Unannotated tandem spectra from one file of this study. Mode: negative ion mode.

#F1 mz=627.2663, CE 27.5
{75.007, 100}
{71.013, 74}
{219.051, 63}
{129.018, 44}
{59.013, 23}
{329.176, 12}
{347.186, 11}
{311.167, 6}
{101.023, 4}

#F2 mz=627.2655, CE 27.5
{59.013, 100}
{89.023, 67}
{71.013, 47}
{119.034, 26}
{101.023, 22}
{113.023, 19}
{179.055, 14}
{87.008, 8}
{85.028, 7}
{463.089, 6}
{161.045, 6}
{109.028, 5}
{300.027, 5}
{143.034, 5}
{72.992, 5}
{95.013, 4}
{271.024, 4}
{169.014, 3}

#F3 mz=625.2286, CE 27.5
{121.028, 100}
{463.176, 18}
{341.140, 4}

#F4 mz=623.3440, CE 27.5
{623.343, 100}
{387.254, 68}
{405.265, 61}
{71.013, 25}
{59.013, 23}
{101.023, 20}
{369.243, 20}
{235.082, 16}
{89.023, 14}
{359.258, 13}
{113.023, 10}
{325.254, 9}
{388.257, 9}
{406.266, 8}
{87.007, 8}
{73.028, 7}
{343.263, 7}
{83.049, 6}

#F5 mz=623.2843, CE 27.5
{78.958, 100}
{209.118, 90}
{152.995, 56}
{591.258, 34}
{363.122, 29}
{623.280, 22}
{116.928, 15}
{59.013, 10}
{227.128, 10}
{96.968, 9}
{381.132, 8}
{395.148, 8}
{83.049, 7}
{592.262, 7}
{210.121, 6}
{71.013, 6}
{169.013, 6}
{163.112, 5}

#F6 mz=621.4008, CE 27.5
{59.013, 100}
{277.217, 23}
{209.118, 14}
{78.958, 5}
{157.086, 5}

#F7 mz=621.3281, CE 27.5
{621.328, 100}
{59.013, 32}
{187.112, 19}
{71.013, 18}
{233.154, 15}
{161.096, 14}
{101.023, 12}
{189.092, 12}
{385.238, 9}
{85.028, 8}
{205.123, 8}
{113.023, 7}
{161.133, 7}
{249.114, 7}
{267.124, 6}
{87.007, 6}
{89.023, 5}
{161.044, 5}

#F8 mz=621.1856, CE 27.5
{96.959, 100}

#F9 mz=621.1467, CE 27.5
{169.013, 100}
{125.023, 79}
{621.146, 59}
{465.067, 49}
{211.024, 30}
{313.057, 22}
{271.046, 20}
{123.008, 12}
{469.136, 12}
{168.006, 11}
{107.013, 10}
{151.003, 6}
{295.046, 6}
{466.069, 5}
{170.017, 5}
{140.010, 5}
{139.003, 5}
{71.013, 4}

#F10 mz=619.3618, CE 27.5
{78.958, 100}
{255.233, 76}
{152.995, 54}
{619.360, 27}
{391.225, 24}
{209.118, 22}
{409.234, 10}
{363.122, 10}
{96.968, 9}
{227.129, 6}
{256.236, 4}

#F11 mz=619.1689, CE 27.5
{96.959, 100}
{169.014, 12}
{125.023, 8}

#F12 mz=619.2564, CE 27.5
{459.182, 100}
{78.958, 84}
{533.219, 65}
{255.233, 57}
{619.256, 50}
{152.995, 47}
{518.196, 42}
{209.118, 21}
{460.185, 19}
{473.196, 19}
{416.163, 14}
{534.226, 11}
{391.225, 11}
{409.237, 11}
{474.203, 9}
{363.121, 9}
{96.968, 7}
{532.210, 6}

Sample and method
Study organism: Triadica sebifera
Acquired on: Q Exactive
Project: Reference metabolome of Triadica sebifera, several tissues, redundant spectra removed
